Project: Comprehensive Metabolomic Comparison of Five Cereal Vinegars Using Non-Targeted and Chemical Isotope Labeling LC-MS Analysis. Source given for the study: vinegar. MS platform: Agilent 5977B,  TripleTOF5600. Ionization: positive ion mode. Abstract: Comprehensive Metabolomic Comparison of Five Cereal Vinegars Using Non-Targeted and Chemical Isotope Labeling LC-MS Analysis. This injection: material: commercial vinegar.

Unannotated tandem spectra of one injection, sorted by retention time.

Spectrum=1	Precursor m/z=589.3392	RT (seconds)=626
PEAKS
70.0678/11
86.0995/4
116.0701/4
116.0754/4
120.0847/4
136.0733/20
137.0784/5
177.0592/12
198.1237/7
213.1227/100
214.1222/29
226.1112/8
229.1154/8
235.1538/9
236.1443/9
250.0458/4
264.1454/6
278.1596/2
318.2195/5
364.2141/3
385.1453/8
456.1842/11
461.2636/9
544.3127/28
589.3452/50

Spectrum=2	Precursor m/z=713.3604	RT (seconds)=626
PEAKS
70.0685/3
86.0969/2
129.0652/2
209.0927/3
217.1330/8
226.1258/8
239.1117/2
245.1217/2
263.1306/3
310.1498/2
323.1787/2
337.1619/3
354.1760/30
360.1974/2
364.1670/3
373.1809/3
451.2419/4
470.2284/5
470.2451/6
488.2588/5
548.2671/2
598.2498/5
598.2735/2
598.3026/16
695.2853/3
695.3197/2
696.3480/2
713.3632/100

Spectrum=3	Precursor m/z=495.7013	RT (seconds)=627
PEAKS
70.0664/12
181.1021/4
209.0907/7
229.1478/5
234.0522/5
238.0811/8
247.0320/4
267.0750/5
278.0413/6
283.0733/4
300.1185/10
329.0794/5
337.1519/7
360.1462/15
366.1100/5
369.1323/4
375.1152/5
383.1411/9
408.6702/5
422.6512/7
422.6776/9
423.1473/3
431.6720/43
464.1837/9
464.6824/13
473.1868/74
487.1891/43
495.7053/100

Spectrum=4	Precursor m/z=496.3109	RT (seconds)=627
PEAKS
70.0673/27
141.1040/8
169.0993/7
169.1324/48
197.1270/45
213.1181/4
229.1538/100
268.1666/50
300.1881/39
360.6532/5
365.2144/6
383.1333/4
399.2720/3
409.1805/3
414.6694/4
422.6700/5
423.1742/5
423.6653/6
432.1739/18
450.2884/4
465.1759/7
473.1924/5
473.6885/33
473.7079/9
474.1953/4
487.6893/29
488.2044/4
496.3110/93

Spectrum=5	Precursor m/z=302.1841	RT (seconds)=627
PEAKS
70.0670/100
84.0827/6
85.0671/7
85.0776/6
86.0968/48
112.0860/15
115.0891/8
120.0750/7
138.0608/8
157.1127/12
157.1339/28
165.0978/10
166.0873/9
183.1463/5
185.0996/8
194.1151/11
194.1232/9
195.1129/25
211.1429/6
236.1322/10
237.1369/10
253.1637/78
254.1602/32
255.1442/25
263.1417/46
270.1894/27
272.1698/13
282.1563/4

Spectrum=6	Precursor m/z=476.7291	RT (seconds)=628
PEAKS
70.0677/36
84.0464/15
101.0720/6
120.0799/7
129.0636/8
130.0491/15
146.0912/11
147.0747/23
181.0977/31
191.0804/12
207.1005/10
208.1056/11
209.0926/30
217.1349/10
226.1184/8
227.1026/16
239.1136/9
240.1009/16
244.1300/100
245.1326/7
257.1241/12
292.1282/9
320.1169/6
337.1510/61
354.1758/24
391.2001/8
437.2100/8
465.2073/36

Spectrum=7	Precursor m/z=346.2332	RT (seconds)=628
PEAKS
56.0518/2
74.0626/8
84.0459/2
86.0978/23
101.0720/9
142.1213/12
143.1174/5
169.1366/4
187.1426/100
215.1421/13
233.0661/2
245.1834/8
252.1917/2
328.0994/2
328.1378/2

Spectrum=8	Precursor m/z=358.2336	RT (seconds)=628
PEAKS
69.0744/6
70.0670/34
74.0616/3
86.0983/23
116.0720/4
142.1249/12
144.1024/100
152.1041/3
164.1096/3
169.1321/3
170.1204/3
187.1478/14
215.1348/4
215.1463/3
245.1485/14
255.1381/2
341.0822/5
341.0982/3

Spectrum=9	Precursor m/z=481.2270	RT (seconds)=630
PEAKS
70.0658/20
84.0473/3
86.0946/4
120.0792/20
144.0990/53
167.0913/5
168.0650/5
173.1237/14
195.0767/8
241.1525/100
281.1108/24
445.1743/4
463.1709/4

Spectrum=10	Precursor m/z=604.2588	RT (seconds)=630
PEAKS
70.0664/8
120.0822/7
199.1176/2
215.1405/2
227.1002/6
245.1090/100
356.1245/3
374.2313/2
392.1737/5
487.2266/4
586.3226/9

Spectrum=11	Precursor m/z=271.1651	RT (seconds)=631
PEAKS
68.0573/4
70.0666/100
77.0405/8
91.0570/9
93.0722/5
94.0644/2
103.0534/9
110.0914/5
112.0727/46
121.0595/10
127.0522/5
140.0651/10
141.0716/4
151.1247/25
157.0600/5
163.1246/4
182.0859/6

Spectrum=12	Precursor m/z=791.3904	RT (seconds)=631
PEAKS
147.0764/2
199.1164/4
226.1168/17
227.1018/12
228.1732/3
244.1290/25
245.1095/11
338.1384/2
339.1897/4
339.2084/3
340.1847/4
391.2340/3
436.2611/17
448.2197/2
452.2080/7
452.2366/3
453.1763/3
453.1992/6
465.2096/4
470.2271/29
520.2509/5
547.2861/43
548.2674/18
583.2747/6
583.3310/6
648.3552/2
676.3679/2
791.3899/100

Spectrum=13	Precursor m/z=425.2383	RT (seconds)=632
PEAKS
70.0681/62
72.0842/16
84.0456/7
86.1004/6
116.0691/10
126.0575/3
155.1125/3
169.1316/42
183.1068/11
183.1477/10
197.1275/50
208.0888/2
211.1065/2
211.1422/23
215.1385/100
219.1583/2
229.1525/6
275.0907/3
308.1648/3
310.2091/41
326.2093/7
425.2396/8

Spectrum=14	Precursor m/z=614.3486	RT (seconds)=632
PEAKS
70.0658/15
132.0994/7
159.1129/39
169.0985/6
186.0964/12
186.1243/14
187.1087/38
213.1672/17
215.1351/75
225.0927/7
228.1286/7
283.1419/15
301.1444/43
301.1569/53
340.1812/19
344.2513/11
352.1183/8
355.1996/8
368.1381/8
372.2091/37
372.2320/17
382.2056/22
400.2118/92
414.2282/85
414.2755/9
568.2668/7
596.2761/22
614.3461/100

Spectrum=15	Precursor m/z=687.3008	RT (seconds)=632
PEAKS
70.0667/15
158.0938/27
185.1038/19
218.1300/17
227.0998/16
245.1142/100
314.1297/44
332.1403/40
333.1535/19
338.1395/23
342.1569/64
346.1605/26
351.1738/25
362.1756/25
374.1671/14
443.1806/29
443.2106/22
447.2193/31
448.2205/28
448.2421/16
488.2832/13
513.1948/13
523.2407/13
541.2514/17
582.2655/27
669.2352/51
669.2801/23
669.3109/29

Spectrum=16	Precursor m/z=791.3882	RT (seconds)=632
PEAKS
70.0692/6
147.0794/7
183.1490/14
199.1039/6
209.1008/7
211.1393/8
226.1174/46
227.1037/16
228.1648/8
244.1285/66
245.1089/22
339.1941/10
340.1734/8
381.1855/7
436.2665/14
452.1937/28
453.1946/32
470.2246/100
519.2872/7
520.2911/7
547.2796/68
547.3024/34
548.2805/15
581.2776/6
583.3038/6
583.3355/6
676.3459/6
774.3717/6

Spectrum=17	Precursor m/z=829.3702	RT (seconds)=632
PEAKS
181.0890/4
226.1166/7
227.1055/5
245.1265/5
248.1251/4
310.1375/4
327.1694/4
328.1502/9
373.1833/4
374.1729/3
438.1876/3
439.1814/3
456.2045/14
457.1753/4
457.2060/5
474.2169/49
581.2656/9
582.2404/4
582.2631/8
585.2614/6
621.2870/16
665.2838/6
665.3133/4
682.3102/19
683.2934/12
794.3569/3
811.3503/38
829.3721/100

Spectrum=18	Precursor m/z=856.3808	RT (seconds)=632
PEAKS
70.0678/2
181.1004/2
226.1184/23
227.1032/3
240.0961/4
244.1279/20
245.1120/16
245.1335/2
262.1510/2
324.1526/3
359.1669/3
368.1615/4
373.1857/9
387.1653/7
453.1995/7
456.2251/2
465.2216/2
470.2209/45
484.2057/6
489.2357/7
501.2376/3
501.2614/2
584.2719/2
612.2736/34
613.2617/3
617.2856/6
617.3071/3
856.3856/100

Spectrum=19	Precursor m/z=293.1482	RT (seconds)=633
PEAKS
65.0406/4
70.0684/3
77.0371/2
91.0514/12
113.0313/8
118.0606/11
120.0769/11
149.0163/24
180.0593/20
196.0941/28
202.0852/18
293.1472/100

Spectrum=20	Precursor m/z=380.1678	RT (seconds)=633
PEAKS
70.0631/10
72.0827/63
81.0747/5
86.0965/100
136.0743/7
150.9868/7
185.1659/92
189.0727/3
190.0948/3
199.0488/18
213.1597/29
219.1131/3
221.0780/6
221.1358/9
267.0855/40
290.2112/3
316.1181/14
322.1004/7

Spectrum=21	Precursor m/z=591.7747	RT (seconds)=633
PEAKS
70.0672/39
84.0481/22
120.0797/39
129.0718/18
130.0497/44
147.0749/23
181.0985/38
226.1183/55
230.1100/26
244.1328/100
245.1165/92
248.1169/35
292.1236/23
309.1560/32
310.1172/24
327.1652/40
328.1714/31
337.1617/16
338.1211/25
373.1809/25
437.2207/18
473.2276/26
473.2476/19
563.2279/41
581.2606/33
581.2849/19
583.2651/21
584.2711/29

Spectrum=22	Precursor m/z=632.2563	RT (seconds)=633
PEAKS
70.0679/7
120.0823/10
148.0605/3
165.0967/2
180.0631/2
227.1068/4
244.1252/5
245.1128/100
259.1004/2
276.1291/5
293.1452/18
362.1652/9
392.1842/11
404.1902/5
457.1990/3
485.2055/2
632.2584/28

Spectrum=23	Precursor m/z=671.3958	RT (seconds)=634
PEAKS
60.0482/3
70.0639/2
86.0981/14
132.0992/7
136.0702/3
173.1202/6
173.1301/9
201.1237/38
219.1325/44
244.1252/2
275.1038/3
296.0940/2
302.2137/2
314.2153/11
332.1445/7
332.2131/100
340.1964/3
379.1465/7
572.2100/3
662.7055/3

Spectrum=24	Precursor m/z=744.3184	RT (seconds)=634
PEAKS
70.0687/4
181.0969/12
209.0967/5
226.1212/8
230.1149/5
240.0981/12
241.0895/8
245.1336/15
246.1547/7
258.1120/18
279.1324/100
292.1334/7
320.1332/5
337.1206/4
337.1562/16
338.1163/4
338.1371/7
355.1570/14
404.2519/4
405.1546/10
405.2165/8
405.2285/4
438.1837/10
459.2249/6
466.1938/44
536.2179/23
611.7417/5
726.2993/29

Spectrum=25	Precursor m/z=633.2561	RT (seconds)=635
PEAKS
70.0678/12
86.0995/3
120.0777/5
120.0875/4
121.0854/5
227.1034/5
228.0988/3
228.1105/5
245.1100/100
246.1179/52
279.1355/10
293.1469/26
293.2233/4
294.0770/4
294.1424/16
294.1572/17
355.2303/5
362.1646/6
363.1532/3
363.1761/15
389.1860/6
392.1861/6
393.1870/14
404.1610/13
479.1581/5
486.1870/7
486.2092/4
615.2632/12

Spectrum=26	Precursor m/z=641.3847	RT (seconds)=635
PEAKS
86.0958/15
116.0693/2
132.1017/9
143.1122/4
171.1116/17
189.1221/17
203.1352/3
257.1859/4
301.2386/5
302.1107/2
302.2067/100
340.1937/2
362.1617/9
363.1755/3
641.3892/10

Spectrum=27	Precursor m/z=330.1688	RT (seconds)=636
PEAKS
86.0992/2
139.0482/6
140.0475/2
154.0588/2
156.0827/6
166.0657/22
167.0698/3
167.0821/1
170.0964/1
180.0856/2
184.0737/24
185.0827/18
186.0934/4
198.0919/1
210.0890/7
211.1009/11
212.1145/1
216.0983/12
222.1150/2
242.0840/1
254.1514/9
270.1613/4
287.1458/1
298.1400/19
299.1487/50
312.1451/1
330.1679/100

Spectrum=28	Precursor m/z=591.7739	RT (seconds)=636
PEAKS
70.0672/50
84.0427/26
120.0823/68
129.0667/29
130.0510/29
147.0746/42
181.1008/43
185.0917/26
209.0893/49
217.1324/43
226.1137/67
240.0932/29
244.1285/100
245.1074/48
248.1314/37
328.1646/26
337.1509/71
342.1340/25
354.1765/53
437.2210/32
456.2128/62
465.2116/59
466.2071/29
470.2437/34
474.2141/46
581.2825/42
582.7451/28
584.2487/40

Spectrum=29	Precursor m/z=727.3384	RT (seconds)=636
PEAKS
70.0683/7
115.0911/2
130.0482/3
147.0769/13
198.1249/3
226.1139/18
227.0990/4
231.1192/3
244.1282/100
273.1280/3
340.1967/3
354.1757/3
355.1623/3
356.1563/4
373.1717/3
373.1876/2
388.1425/3
434.2149/3
452.2047/6
452.2224/4
469.2422/57
484.2281/5
580.2673/4
709.2904/2
709.3242/3
727.3397/81

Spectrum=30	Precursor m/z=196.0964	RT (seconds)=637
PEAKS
51.0288/7
77.0404/3
78.0356/24
104.0476/31
106.0651/20
150.0532/100
167.0749/3
178.0849/14

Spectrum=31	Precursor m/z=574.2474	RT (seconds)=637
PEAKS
70.0676/12
120.0797/12
227.1020/5
245.1127/100
330.1502/3
362.1609/4
392.1811/11
427.1894/2
574.2396/7

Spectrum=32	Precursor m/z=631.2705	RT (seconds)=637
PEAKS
70.0674/11
84.0465/5
101.0698/6
129.0645/5
181.0999/7
199.0995/5
217.1282/6
223.0658/6
227.0993/8
240.0962/4
241.0799/11
244.1221/7
246.1183/6
263.1375/100
313.0872/4
351.1251/6
368.1585/7
369.1295/8
369.1450/10
369.1681/5
373.1797/5
391.1839/8
392.1801/12
466.1827/5
516.2110/10
568.2435/5
613.3536/12
631.2751/63

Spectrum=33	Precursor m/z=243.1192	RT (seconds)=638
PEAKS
65.0423/36
77.0402/4
105.0628/41
134.0593/15
146.0576/11
149.0275/5
160.0736/17
165.0912/11
169.1257/6
185.1034/24
197.0686/100

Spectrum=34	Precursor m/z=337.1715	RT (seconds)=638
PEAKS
68.0509/3
107.0488/4
136.0792/3
139.0353/8
142.9936/6
167.0791/10
170.0612/14
191.1079/7
192.1061/7
203.0160/6
220.0952/19
223.0074/4
238.1064/100
238.1293/4
263.1333/7
337.1687/58

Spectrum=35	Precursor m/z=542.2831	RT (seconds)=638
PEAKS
69.0719/11
70.0664/18
84.0467/10
86.0985/68
130.0541/30
193.0893/23
208.0874/13
221.1608/13
227.1221/10
228.1036/10
243.1401/17
244.1308/100
245.1299/27
254.1541/19
261.1393/28
261.1507/32
337.1445/12
354.1747/41
362.1668/25
367.2044/12
367.2314/100
383.1408/25
391.1866/21
395.2162/43
395.2414/30
448.1710/14
489.2707/43
498.3297/19

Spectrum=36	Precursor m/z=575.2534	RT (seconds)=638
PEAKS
70.0672/23
71.0696/3
72.0770/6
86.0948/5
116.0695/3
120.0788/13
120.0864/3
203.0946/14
203.1085/14
245.1136/100
246.1217/56
291.1035/7
332.1657/7
336.1592/4
350.1788/13
363.1639/4
394.1538/8
529.1542/2
557.1765/5
558.2180/2
558.2678/7
575.2599/10

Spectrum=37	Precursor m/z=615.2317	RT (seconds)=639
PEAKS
70.0654/11
86.1002/9
147.0733/9
202.1265/8
217.1315/9
225.1243/10
245.1197/10
280.0435/9
292.1029/9
297.0558/14
321.1026/17
323.1260/16
337.1636/18
348.0947/9
350.1015/11
362.1757/16
365.1183/11
366.1114/9
369.1840/14
376.1803/13
394.1147/12
395.1128/26
457.2324/9
482.2556/9
597.2120/8
597.2328/32
597.2836/22
615.2370/100

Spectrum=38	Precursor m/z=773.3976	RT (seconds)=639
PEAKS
226.1187/11
270.1763/4
275.1541/5
323.1645/6
323.1793/4
336.1546/4
340.1830/4
355.1564/6
362.1683/7
370.1540/5
373.1890/4
434.1848/12
434.2261/5
434.2439/14
437.2638/4
452.2302/6
459.2238/100
460.2061/4
460.2447/5
547.2631/4
547.2884/4
548.2684/6
548.3033/6
581.1635/5
735.2913/6
740.3571/5
755.2924/4
755.4142/4

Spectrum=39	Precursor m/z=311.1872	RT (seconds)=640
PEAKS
67.0543/4
70.0696/7
73.0498/11
87.0461/16
126.0015/10
157.0132/16
160.0776/22
168.0835/11
190.9865/12
207.0246/19
208.0666/25
225.1655/19
293.1422/100

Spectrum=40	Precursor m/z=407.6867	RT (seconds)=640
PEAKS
56.9711/22
70.0673/100
84.0483/17
86.0942/13
98.0652/7
116.0669/23
246.0342/45
263.0652/47
323.1858/26
337.1296/53

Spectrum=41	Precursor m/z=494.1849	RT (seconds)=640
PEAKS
70.0670/32
87.1047/32
120.0807/38
136.0689/20
181.0762/43
185.9636/18
193.0967/24
197.9471/12
229.1573/6
231.0862/7
238.1046/20
244.1330/7
248.1187/27
259.0793/28
266.1104/7
272.1488/28
285.1335/14
297.1306/22
297.1477/7
317.9981/15
334.0686/31
340.1760/16
361.1969/81
361.2268/41
410.2238/9
430.1383/18
476.2552/37
494.1838/100

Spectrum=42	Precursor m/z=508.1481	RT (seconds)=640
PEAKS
70.0656/17
86.0987/5
116.0691/6
120.0830/11
181.0502/70
249.1586/16
265.1477/59
310.0804/18
395.1877/41
407.1255/10
424.2438/37
462.0644/11
462.0972/100

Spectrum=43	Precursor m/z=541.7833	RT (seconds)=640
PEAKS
70.0667/12
84.0441/3
86.0966/13
115.0905/6
120.0799/10
130.0453/6
147.0742/26
195.0795/8
198.1243/23
208.0971/20
209.0907/8
217.1366/5
225.1231/5
226.1191/20
226.1298/4
227.0950/5
240.1002/6
242.1433/13
243.1528/8
244.1279/100
245.1031/11
263.1431/12
291.1523/3
354.1810/39
355.1811/3
367.2397/10
369.1393/7
488.2519/24

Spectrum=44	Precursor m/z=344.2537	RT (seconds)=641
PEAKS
55.0579/13
69.0740/15
70.0620/6
72.0828/50
86.0971/89
132.0889/3
162.0967/5
185.0957/6
185.1629/100
213.1579/37
245.1902/18
327.0697/8
327.0875/7

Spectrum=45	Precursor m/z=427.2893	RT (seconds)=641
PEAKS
70.0679/33
71.0692/2
72.0837/17
125.0755/2
158.0936/2
170.1265/3
171.1468/14
183.1510/7
191.1219/3
199.1386/7
217.1541/3
229.1567/100
247.0950/7
253.1574/4
265.0944/3
266.0262/5
340.1343/2
409.1383/4
409.1797/5
409.2097/4
427.2870/8

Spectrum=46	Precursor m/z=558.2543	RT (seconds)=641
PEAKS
70.0677/21
103.0526/3
120.0831/17
181.0911/9
181.1103/5
185.0784/2
185.0957/4
203.1012/100
209.0939/7
215.1354/3
217.1378/5
241.1498/4
245.1305/20
298.1665/5
316.1861/11
328.1435/13
332.1551/16
332.1690/2
350.1692/78
358.1461/6
362.1620/4
425.2184/15
540.2192/5
540.2564/20
558.2498/67

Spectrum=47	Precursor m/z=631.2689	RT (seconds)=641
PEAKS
70.0668/7
101.0696/3
116.0682/5
120.0791/3
167.0786/4
209.0947/3
213.0930/6
240.1040/3
241.0718/6
241.0891/8
244.1258/4
263.1386/100
292.1729/4
298.0971/3
355.1664/2
369.1380/20
369.1508/2
374.1658/4
403.1458/4
466.2130/5
488.2113/10
516.2117/6
613.2205/11
613.2833/3
613.3195/9

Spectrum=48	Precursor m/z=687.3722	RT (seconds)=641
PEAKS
120.0828/9
181.1046/6
185.1629/7
187.1450/10
197.1278/6
204.0916/6
215.1281/8
216.1373/6
217.1344/16
219.1458/8
233.1362/6
245.1043/7
245.1122/6
251.1764/7
296.0587/5
342.1616/100
343.1929/6
346.1305/8
346.2202/20
346.2486/8
355.1690/8
363.1861/6
375.1696/8
441.2262/8
447.2143/12
447.2300/13
448.2063/7
448.2312/22

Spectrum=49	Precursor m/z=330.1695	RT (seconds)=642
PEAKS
69.0726/2
104.0572/2
116.0714/1
153.0679/1
156.0746/3
156.0861/6
166.0636/17
167.0657/3
167.0775/4
168.0792/4
182.0878/1
183.0728/2
184.0745/22
185.0845/16
186.1070/2
193.0829/2
193.1084/2
198.0920/2
210.0921/9
211.0988/11
216.1049/13
254.1340/1
254.1598/6
269.1183/1
270.1322/2
298.1420/21
299.1522/40
330.1690/100

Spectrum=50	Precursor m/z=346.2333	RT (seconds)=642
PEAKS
56.0536/9
69.0716/13
74.0618/36
86.0617/5
86.0980/100
110.9765/2
124.0767/3
124.1107/3
125.1060/5
132.1003/20
141.1420/2
142.1223/37
152.1075/19
169.1320/13
187.1436/90
197.1269/6
197.1375/9
215.1377/58
228.1836/2
233.1488/96
243.1324/6
298.1177/2
305.0842/3
328.2182/3
328.2318/4

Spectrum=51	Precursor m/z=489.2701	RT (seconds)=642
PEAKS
70.0676/24
86.0990/4
91.0545/2
98.0606/1
116.0709/9
119.0503/1
126.0604/4
136.0753/30
183.1485/22
211.1440/35
233.1267/37
260.2982/2
261.0911/2
261.1220/25
262.0982/1
266.0388/1
279.1329/27
285.1047/2
312.1175/1
374.1888/5
374.2079/25
376.1867/24
376.2184/1
392.2127/4
410.2478/2
471.1519/2
471.2343/7
489.2663/100
